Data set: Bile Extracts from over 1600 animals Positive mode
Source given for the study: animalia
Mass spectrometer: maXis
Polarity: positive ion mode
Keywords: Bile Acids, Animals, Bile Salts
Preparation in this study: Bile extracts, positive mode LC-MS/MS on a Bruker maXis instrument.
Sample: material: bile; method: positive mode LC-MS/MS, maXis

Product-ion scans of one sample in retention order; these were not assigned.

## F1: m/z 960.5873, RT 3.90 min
<peaks>
373.2785, 100
374.2823, 20
462.2650, 38
463.2687, 14
480.2761, 27
481.2831, 8
498.2891, 22
499.2904, 6
516.2982, 10
888.5738, 9
</peaks>

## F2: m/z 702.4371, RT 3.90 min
<peaks>
129.1018, 6
337.2541, 17
338.2544, 5
373.2802, 100
374.2840, 18
462.2669, 58
463.2712, 16
464.2653, 5
480.2748, 14
498.2858, 5
</peaks>

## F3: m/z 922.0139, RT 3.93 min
<peaks>
319.2404, 5
337.2261, 6
337.2491, 12
407.2660, 9
462.2668, 49
463.2686, 12
480.2773, 13
481.2874, 4
498.2866, 5
922.0140, 100
</peaks>

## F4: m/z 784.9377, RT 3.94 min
<peaks>
337.2521, 23
462.2682, 100
463.2683, 28
464.2682, 9
480.2765, 35
481.2804, 11
498.2892, 18
520.2677, 15
538.2790, 57
539.2828, 17
</peaks>

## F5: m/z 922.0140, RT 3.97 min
<peaks>
337.2516, 9
338.2585, 5
407.2646, 6
408.2551, 5
462.2646, 42
463.2713, 12
480.2827, 15
481.2806, 5
498.2877, 7
922.0151, 100
</peaks>

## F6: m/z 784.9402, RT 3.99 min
<peaks>
337.2479, 16
462.2654, 100
463.2649, 30
480.2773, 43
481.2790, 11
498.2894, 22
516.2996, 9
520.2717, 14
538.2803, 76
539.2764, 19
</peaks>

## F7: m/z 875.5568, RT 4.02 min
<peaks>
203.2229, 87
462.2664, 100
463.2717, 31
480.2756, 50
481.2834, 16
498.2872, 41
617.4106, 23
617.9033, 16
718.5142, 75
719.5203, 31
</peaks>

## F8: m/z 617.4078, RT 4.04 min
<peaks>
129.1384, 9
203.2229, 100
204.2258, 13
337.2520, 15
338.2579, 4
462.2665, 48
463.2688, 13
464.2651, 5
480.2767, 7
</peaks>

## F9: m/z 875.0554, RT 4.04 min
<peaks>
203.2229, 84
462.2644, 100
463.2710, 33
480.2774, 59
481.2793, 20
498.2869, 37
516.2999, 18
617.4100, 13
718.5149, 64
719.5231, 25
</peaks>

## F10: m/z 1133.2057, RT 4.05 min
<peaks>
462.2657, 100
463.2729, 32
464.2686, 17
480.2751, 62
481.2846, 19
498.2870, 71
499.2941, 28
516.2966, 34
718.5148, 35
1031.5892, 28
</peaks>

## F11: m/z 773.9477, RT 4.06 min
<peaks>
337.2506, 15
338.2545, 4
462.2657, 100
463.2691, 29
464.2673, 9
480.2761, 42
481.2790, 14
498.2871, 27
499.2900, 8
516.2984, 10
</peaks>

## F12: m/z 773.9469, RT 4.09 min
<peaks>
337.2512, 18
338.2559, 5
462.2654, 100
463.2690, 32
464.2680, 9
480.2764, 46
481.2780, 14
498.2868, 30
499.2905, 10
516.3001, 11
</peaks>

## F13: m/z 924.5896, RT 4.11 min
<peaks>
334.1386, 11
337.2503, 24
462.2657, 100
463.2710, 35
464.2654, 9
480.2755, 30
481.2823, 8
498.2874, 13
922.0133, 40
923.0189, 9
</peaks>

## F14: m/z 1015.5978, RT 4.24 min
<peaks>
337.2516, 10
462.2657, 74
463.2685, 24
464.2808, 100
465.2845, 28
466.2804, 8
480.2765, 33
481.2807, 9
482.2907, 23
498.2870, 19
</peaks>

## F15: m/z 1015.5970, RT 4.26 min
<peaks>
337.2506, 8
462.2654, 57
463.2700, 18
464.2806, 100
465.2842, 29
480.2775, 25
481.2794, 8
482.2923, 26
498.2856, 15
500.3014, 22
</peaks>

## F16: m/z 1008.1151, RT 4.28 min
<peaks>
464.2815, 99
465.2864, 33
466.2835, 14
482.2919, 58
483.2961, 17
500.3024, 100
501.3059, 34
502.3054, 13
522.2834, 16
999.6057, 22
</peaks>

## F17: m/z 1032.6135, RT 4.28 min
<peaks>
462.2670, 8
464.2802, 100
465.2849, 30
466.2796, 9
480.2739, 4
482.2904, 27
483.2948, 9
500.3027, 29
501.3059, 10
</peaks>

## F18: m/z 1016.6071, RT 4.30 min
<peaks>
462.2664, 40
463.2698, 13
464.2808, 100
465.2838, 29
466.2824, 9
480.2770, 17
482.2914, 25
498.2861, 10
500.3022, 27
501.3060, 9
</peaks>

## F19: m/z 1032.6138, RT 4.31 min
<peaks>
343.2657, 4
462.2636, 7
464.2805, 100
465.2878, 31
466.2832, 7
480.2774, 6
482.2919, 28
483.2947, 6
500.3029, 28
501.3078, 8
</peaks>

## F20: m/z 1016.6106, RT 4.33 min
<peaks>
462.2664, 38
463.2691, 12
464.2815, 100
465.2839, 29
466.2823, 9
480.2766, 15
482.2915, 25
498.2845, 9
500.3023, 27
501.3072, 8
</peaks>

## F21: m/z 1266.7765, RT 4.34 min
<peaks>
464.2814, 47
465.2809, 13
482.2949, 36
483.2981, 10
500.3039, 100
501.3090, 28
999.6033, 52
1000.6066, 33
1001.6089, 16
1015.5959, 11
</peaks>

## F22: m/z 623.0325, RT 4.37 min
<peaks>
393.9688, 20
413.9780, 14
415.9723, 13
455.9866, 20
475.9925, 23
477.9882, 40
540.0052, 96
541.0109, 12
558.0165, 33
623.0316, 100
</peaks>

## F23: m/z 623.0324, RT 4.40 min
<peaks>
393.9708, 24
413.9757, 14
415.9710, 13
455.9855, 20
475.9937, 25
477.9898, 41
540.0066, 100
541.0076, 14
558.0161, 35
623.0323, 98
</peaks>

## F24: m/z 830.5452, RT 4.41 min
<peaks>
339.2671, 7
464.2812, 100
465.2841, 29
466.2835, 8
482.2919, 10
500.3017, 6
</peaks>

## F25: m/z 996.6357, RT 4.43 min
<peaks>
464.2815, 100
465.2848, 19
482.2916, 20
500.3022, 18
</peaks>

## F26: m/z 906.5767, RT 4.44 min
<peaks>
339.2673, 6
464.2814, 100
465.2856, 28
466.2823, 7
482.2929, 13
500.3009, 8
</peaks>

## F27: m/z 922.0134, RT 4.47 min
<peaks>
339.2692, 6
371.2559, 5
462.2634, 5
464.2789, 98
465.2279, 4
465.2846, 21
466.2691, 4
482.2920, 19
500.3020, 14
922.0165, 100
</peaks>

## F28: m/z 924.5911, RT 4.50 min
<peaks>
339.2665, 5
371.2561, 4
464.2817, 100
465.2852, 25
466.2813, 9
482.2906, 16
483.2978, 4
500.3011, 13
922.0103, 29
923.0195, 8
</peaks>

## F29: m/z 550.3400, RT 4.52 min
<peaks>
109.1029, 15
184.0722, 100
307.2364, 14
325.2505, 35
343.2659, 20
363.3030, 32
381.3144, 94
382.3153, 27
399.3197, 44
417.3365, 17
</peaks>

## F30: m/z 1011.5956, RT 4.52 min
<peaks>
462.2668, 22
464.2814, 100
465.2845, 28
480.2776, 18
482.2919, 55
498.2870, 21
500.3029, 96
501.3048, 29
522.2842, 21
999.6060, 16
</peaks>

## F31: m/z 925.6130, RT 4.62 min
<peaks>
462.2654, 34
463.2638, 9
464.2822, 100
465.2827, 27
480.2750, 10
482.2861, 22
500.3029, 28
501.3059, 8
922.0154, 35
923.0159, 12
</peaks>

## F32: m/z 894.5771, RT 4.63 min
<peaks>
339.2649, 6
464.2816, 100
465.2841, 30
466.2842, 9
482.2939, 11
483.2938, 5
500.3004, 9
</peaks>

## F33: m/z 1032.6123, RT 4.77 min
<peaks>
462.2661, 9
464.2819, 100
465.2865, 30
466.2819, 8
480.2751, 6
482.2939, 28
483.2958, 7
498.2891, 5
500.3016, 32
501.3051, 10
</peaks>

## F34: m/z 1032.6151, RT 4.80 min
<peaks>
399.3274, 6
462.2642, 8
464.2818, 100
465.2855, 30
466.2839, 9
482.2920, 24
483.2957, 8
497.2933, 6
500.3028, 30
501.3097, 8
</peaks>

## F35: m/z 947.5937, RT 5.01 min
<peaks>
355.2608, 100
356.2652, 26
373.2722, 48
374.2709, 13
413.3014, 29
414.2986, 47
431.3130, 42
432.3056, 19
464.2803, 42
484.3622, 34
</peaks>

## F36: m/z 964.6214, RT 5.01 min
<peaks>
355.2634, 100
356.2625, 30
373.2711, 83
413.3022, 51
414.3000, 62
426.3162, 23
431.3141, 39
432.3141, 34
462.2666, 56
464.2809, 88
</peaks>

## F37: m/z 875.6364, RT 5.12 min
<peaks>
355.2605, 20
373.2716, 19
395.2902, 19
413.3038, 46
414.3001, 100
415.3042, 31
431.3126, 20
432.3122, 39
450.3189, 40
451.3218, 12
</peaks>

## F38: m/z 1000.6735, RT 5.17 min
<peaks>
365.3199, 44
383.3299, 70
413.3040, 77
431.3141, 100
432.3169, 28
436.3770, 32
466.2968, 92
467.3002, 29
484.3601, 82
485.3645, 27
</peaks>

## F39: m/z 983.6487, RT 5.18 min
<peaks>
365.3204, 50
383.3283, 62
401.3406, 20
413.3037, 100
414.3027, 27
431.3149, 75
432.3180, 29
463.2852, 18
464.2852, 21
481.2922, 21
</peaks>

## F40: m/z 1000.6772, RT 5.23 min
<peaks>
401.3393, 31
413.3031, 60
431.3137, 79
454.3879, 38
463.2867, 64
481.2966, 92
482.3001, 28
484.3612, 100
485.3643, 29
534.3446, 26
</peaks>

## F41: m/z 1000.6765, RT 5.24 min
<peaks>
383.3304, 35
401.3395, 30
413.3036, 76
431.3135, 89
432.3186, 28
454.3898, 28
463.2868, 52
481.2976, 67
484.3621, 100
485.3647, 30
</peaks>

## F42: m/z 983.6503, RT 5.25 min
<peaks>
365.3188, 30
383.3288, 42
401.3405, 23
413.3040, 67
414.3052, 25
431.3144, 66
463.2856, 100
464.2913, 36
481.2980, 73
482.3002, 21
</peaks>

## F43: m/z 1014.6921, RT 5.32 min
<peaks>
383.3306, 33
409.3051, 33
427.3192, 88
428.3224, 28
445.3297, 100
454.3872, 33
463.2857, 55
464.2839, 40
481.2976, 76
498.3774, 52
</peaks>

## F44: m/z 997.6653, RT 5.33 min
<peaks>
365.3199, 27
383.3264, 40
409.3089, 53
427.3199, 100
428.3231, 29
445.3284, 72
463.2853, 94
464.2882, 28
481.2978, 89
482.3073, 27
</peaks>

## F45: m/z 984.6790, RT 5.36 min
<peaks>
365.3192, 45
383.3290, 90
401.3392, 56
415.3206, 33
436.3777, 43
454.3870, 46
463.2863, 94
464.2874, 33
481.2964, 100
482.2993, 34
</peaks>

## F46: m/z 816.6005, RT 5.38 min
<peaks>
282.2775, 100
283.2814, 20
300.2879, 25
301.2913, 5
</peaks>

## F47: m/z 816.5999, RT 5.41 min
<peaks>
282.2774, 100
283.2806, 20
300.2878, 24
301.2910, 4
</peaks>

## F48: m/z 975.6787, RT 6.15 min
<peaks>
104.1066, 17
184.0731, 33
492.3407, 5
508.3743, 22
509.3750, 7
510.3531, 100
511.3564, 27
512.3559, 4
522.3538, 8
</peaks>

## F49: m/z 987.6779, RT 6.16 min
<peaks>
104.1061, 41
184.0723, 68
482.3552, 28
508.3730, 51
510.3552, 100
511.3595, 26
522.3536, 86
523.3558, 25
532.3362, 33
533.3432, 17
</peaks>

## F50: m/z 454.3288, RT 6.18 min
<peaks>
98.9848, 100
145.1062, 24
155.0083, 40
159.1196, 26
173.0227, 33
184.0719, 22
245.1559, 21
280.2956, 26
313.3119, 20
355.2574, 24
</peaks>

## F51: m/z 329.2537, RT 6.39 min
<peaks>
107.0868, 87
117.0713, 88
119.0861, 86
129.0684, 85
131.0869, 85
133.0918, 85
135.1178, 85
145.0975, 100
233.0363, 86
274.0160, 89
</peaks>

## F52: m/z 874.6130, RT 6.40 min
<peaks>
104.1053, 30
105.1049, 5
184.0736, 63
487.2775, 23
506.3562, 6
524.3680, 100
525.3605, 21
526.3640, 5
546.3419, 16
547.3544, 9
</peaks>

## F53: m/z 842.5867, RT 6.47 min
<peaks>
104.1070, 26
487.2768, 83
488.2833, 20
546.3509, 100
547.3538, 26
548.3549, 5
</peaks>

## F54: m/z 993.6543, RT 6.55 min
<peaks>
104.1067, 20
184.0722, 38
341.3044, 11
425.3006, 21
466.3268, 29
468.3428, 34
469.3491, 11
524.3682, 100
525.3710, 32
546.3516, 9
</peaks>

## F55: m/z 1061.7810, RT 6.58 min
<peaks>
104.1068, 30
184.0728, 68
510.3904, 92
511.3926, 24
524.3694, 45
525.3729, 14
538.3845, 100
539.3867, 23
552.3990, 38
1061.7672, 12
</peaks>

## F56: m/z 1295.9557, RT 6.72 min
<peaks>
184.0722, 100
185.0743, 8
538.3858, 46
539.3913, 14
758.5663, 50
759.5723, 24
780.5569, 14
781.5588, 8
782.5578, 7
1295.9495, 13
</peaks>

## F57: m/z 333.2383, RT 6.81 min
<peaks>
95.0857, 16
96.0629, 10
134.0657, 8
145.0995, 13
171.1209, 7
183.1197, 7
264.2674, 11
303.2368, 15
331.2936, 8
333.2376, 100
</peaks>

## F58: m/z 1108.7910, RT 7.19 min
<peaks>
146.9818, 11
575.5035, 5
597.4822, 17
598.4878, 6
721.4762, 29
722.4785, 13
780.5495, 100
781.5533, 46
782.5582, 12
</peaks>

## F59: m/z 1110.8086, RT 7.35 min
<peaks>
146.9818, 13
597.4843, 17
598.4875, 6
721.4775, 31
722.4819, 12
780.5501, 100
781.5554, 45
782.5562, 12
</peaks>

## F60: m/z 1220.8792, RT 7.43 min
<peaks>
184.0734, 5
721.4786, 14
722.4807, 6
780.5507, 100
781.5543, 47
782.5569, 12
784.5865, 4
</peaks>

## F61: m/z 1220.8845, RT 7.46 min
<peaks>
184.0737, 7
597.4848, 6
721.4786, 15
722.4800, 6
780.5511, 100
781.5536, 49
782.5560, 12
784.5856, 5
</peaks>

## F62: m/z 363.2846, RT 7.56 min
<peaks>
95.0834, 4
100.0746, 10
143.0812, 4
178.1201, 4
184.0733, 4
321.2361, 4
346.3025, 5
347.2988, 7
361.2607, 4
363.2828, 100
</peaks>

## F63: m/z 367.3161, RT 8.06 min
<peaks>
123.1153, 7
130.0635, 16
133.1007, 10
149.0935, 7
170.0943, 9
185.1093, 8
338.3037, 11
348.3317, 11
365.2998, 15
367.3127, 100
</peaks>

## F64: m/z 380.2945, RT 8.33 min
<peaks>
168.0798, 7
170.1085, 3
182.0988, 4
183.0606, 4
184.0803, 13
196.0756, 12
198.0859, 6
352.2983, 10
378.3094, 7
380.2954, 100
</peaks>

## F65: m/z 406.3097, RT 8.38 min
<peaks>
156.0824, 4
168.0829, 5
183.0651, 7
184.0743, 13
196.0729, 8
197.0851, 5
198.0957, 7
378.3119, 9
379.3158, 6
406.3082, 100
</peaks>

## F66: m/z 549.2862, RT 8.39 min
<peaks>
184.0780, 16
264.2590, 20
278.2863, 13
282.2777, 7
521.2862, 11
532.5408, 23
534.5338, 7
534.5670, 6
547.3494, 7
549.2865, 100
</peaks>

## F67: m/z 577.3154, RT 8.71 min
<peaks>
535.2684, 100
536.2697, 33
537.2725, 6
577.3141, 75
</peaks>

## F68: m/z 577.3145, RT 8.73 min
<peaks>
264.2653, 6
535.2669, 100
536.2718, 22
537.2460, 4
537.2834, 6
562.5164, 4
577.3123, 82
</peaks>

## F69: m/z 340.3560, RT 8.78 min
<peaks>
109.0972, 5
111.0792, 4
116.1101, 6
125.1000, 6
128.1042, 5
151.1479, 4
184.0747, 8
264.2665, 5
299.2793, 11
340.3578, 100
</peaks>

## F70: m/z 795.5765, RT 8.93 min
<peaks>
146.9815, 27
184.0726, 100
185.0787, 7
625.5186, 10
723.4947, 7
749.5132, 15
782.5670, 20
783.5748, 9
786.5997, 14
795.5685, 8
</peaks>

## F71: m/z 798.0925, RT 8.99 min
<peaks>
146.9810, 18
184.0720, 100
185.0756, 8
625.5066, 9
723.4952, 8
749.4993, 11
782.5621, 13
783.5710, 7
786.5964, 13
796.5710, 6
</peaks>

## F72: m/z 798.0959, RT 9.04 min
<peaks>
146.9817, 20
184.0733, 100
185.0755, 8
625.5204, 10
723.4932, 7
749.5091, 12
750.5153, 7
782.5638, 14
786.5989, 15
787.5977, 6
</peaks>

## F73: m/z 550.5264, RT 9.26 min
<peaks>
238.2574, 12
239.2505, 7
250.1934, 9
250.2560, 100
251.2541, 12
252.2708, 14
262.2466, 8
264.2681, 50
268.2605, 20
278.2853, 17
</peaks>

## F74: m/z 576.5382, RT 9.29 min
<peaks>
266.2837, 13
278.2850, 100
279.2882, 21
296.2938, 15
</peaks>

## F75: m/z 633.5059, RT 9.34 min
<peaks>
209.1114, 14
264.2682, 16
347.2173, 12
348.2189, 9
349.2308, 42
350.2422, 8
377.2589, 15
631.3964, 9
631.4861, 58
633.5005, 100
</peaks>

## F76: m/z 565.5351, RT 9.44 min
<peaks>
252.2673, 13
264.2669, 100
265.2699, 19
282.2770, 17
283.2806, 4
</peaks>

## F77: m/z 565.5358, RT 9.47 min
<peaks>
252.2688, 12
262.2530, 5
264.2671, 100
265.2709, 18
282.2780, 15
</peaks>

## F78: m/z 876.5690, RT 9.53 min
<peaks>
146.9802, 100
603.5314, 24
625.5157, 72
626.5154, 31
749.5093, 61
750.5145, 28
808.4642, 14
808.5826, 91
809.5853, 63
810.5897, 19
</peaks>

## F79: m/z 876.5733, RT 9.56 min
<peaks>
146.9815, 83
603.5347, 21
625.5114, 51
626.5158, 18
749.5118, 51
750.5082, 21
751.5158, 11
808.5853, 100
809.5780, 54
810.5985, 14
</peaks>

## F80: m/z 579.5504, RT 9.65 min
<peaks>
164.9222, 5
266.2803, 11
278.2822, 100
279.2838, 20
296.2932, 18
297.3004, 4
576.5195, 12
577.5130, 4
</peaks>

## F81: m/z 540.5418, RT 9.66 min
<peaks>
256.2664, 5
264.2668, 15
265.2692, 4
266.2841, 3
282.2793, 4
284.2955, 6
522.5273, 5
538.4856, 4
538.5322, 12
540.5466, 100
</peaks>

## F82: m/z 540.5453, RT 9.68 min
<peaks>
256.2474, 3
256.2672, 3
264.2686, 13
265.2613, 3
266.2843, 4
282.2812, 3
284.2960, 7
285.3044, 2
538.5373, 12
540.5452, 100
</peaks>

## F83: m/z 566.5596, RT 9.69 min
<peaks>
209.1149, 5
252.2610, 4
264.2698, 21
266.2871, 6
282.2765, 6
284.2929, 11
563.5014, 6
563.5359, 5
564.5566, 8
566.5649, 100
</peaks>

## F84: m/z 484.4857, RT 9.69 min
<peaks>
303.1638, 2
484.4840, 100
</peaks>

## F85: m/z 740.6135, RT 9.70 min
<peaks>
146.9836, 5
184.0644, 6
557.4951, 5
601.5429, 6
603.5090, 5
672.6279, 100
673.5174, 6
673.6268, 68
674.6353, 12
738.5728, 5
</peaks>

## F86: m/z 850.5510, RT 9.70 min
<peaks>
146.9817, 90
158.9618, 17
577.5396, 19
599.5020, 47
600.5058, 30
723.4474, 34
723.4945, 50
782.5605, 100
783.5757, 48
784.5648, 20
</peaks>

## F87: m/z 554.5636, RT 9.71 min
<peaks>
250.2526, 22
251.2526, 5
252.2670, 4
264.2680, 30
265.2708, 11
268.2638, 3
278.2797, 5
282.2776, 6
552.5540, 6
554.5630, 100
</peaks>

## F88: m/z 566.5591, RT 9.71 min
<peaks>
264.2673, 26
265.2743, 6
266.2928, 5
278.2716, 4
282.2756, 9
284.2960, 6
548.5475, 5
563.4634, 3
564.5428, 10
566.5645, 100
</peaks>

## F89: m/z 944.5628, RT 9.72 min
<peaks>
146.9812, 50
226.9519, 17
603.5378, 15
625.5225, 24
626.5179, 17
749.5110, 34
750.5144, 24
808.5880, 100
809.5822, 39
810.6085, 10
</peaks>

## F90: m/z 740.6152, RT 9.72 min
<peaks>
184.0718, 7
603.5477, 5
672.6277, 100
673.6321, 42
674.6225, 13
680.5015, 4
</peaks>

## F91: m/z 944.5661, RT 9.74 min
<peaks>
146.9819, 53
158.9657, 12
226.9518, 25
603.5308, 15
625.5159, 34
626.5190, 19
749.5129, 47
750.5085, 17
808.5868, 100
809.5837, 45
</peaks>

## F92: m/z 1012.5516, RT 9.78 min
<peaks>
146.9832, 21
226.9507, 15
421.2269, 21
625.5145, 19
626.4957, 12
749.4786, 22
749.5177, 19
808.5834, 100
809.5878, 53
810.5819, 18
</peaks>

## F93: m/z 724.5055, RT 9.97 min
<peaks>
542.4825, 6
588.5284, 100
589.5360, 45
590.5337, 6
685.3021, 6
685.4343, 93
686.4363, 35
687.4420, 6
</peaks>

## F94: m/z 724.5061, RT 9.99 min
<peaks>
588.5278, 100
589.5319, 39
590.5416, 7
685.4311, 61
686.4379, 26
687.4398, 5
</peaks>

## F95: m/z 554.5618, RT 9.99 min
<peaks>
153.1302, 1
199.1205, 1
225.0352, 1
250.2583, 1
264.2701, 1
265.2552, 1
551.5280, 2
552.5011, 3
552.5488, 6
554.5623, 100
</peaks>

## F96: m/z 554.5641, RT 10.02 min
<peaks>
142.9375, 2
264.2703, 3
266.2743, 3
282.2785, 1
421.2030, 2
536.5352, 2
551.5246, 3
552.4575, 2
552.5463, 14
554.5647, 100
</peaks>

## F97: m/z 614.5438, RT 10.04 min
<peaks>
149.0253, 7
150.0473, 7
240.0848, 5
286.9991, 6
333.2451, 8
359.2278, 9
611.5856, 5
612.4916, 10
612.6143, 6
614.5449, 100
</peaks>

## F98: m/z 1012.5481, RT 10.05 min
<peaks>
146.9820, 13
421.2320, 43
422.2328, 9
625.5124, 20
749.4564, 18
749.5130, 37
750.5157, 11
808.5817, 100
809.5861, 61
810.6028, 15
</peaks>

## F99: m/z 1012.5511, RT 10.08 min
<peaks>
146.9830, 28
421.2320, 34
625.5102, 25
626.5260, 8
749.5138, 28
750.5195, 13
808.5839, 100
809.5832, 48
810.6044, 19
876.5811, 8
</peaks>

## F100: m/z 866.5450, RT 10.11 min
<peaks>
146.9814, 100
603.5405, 21
625.5141, 36
626.5248, 23
749.4819, 22
749.5157, 24
808.5121, 16
808.5829, 70
809.5826, 25
810.5864, 18
</peaks>
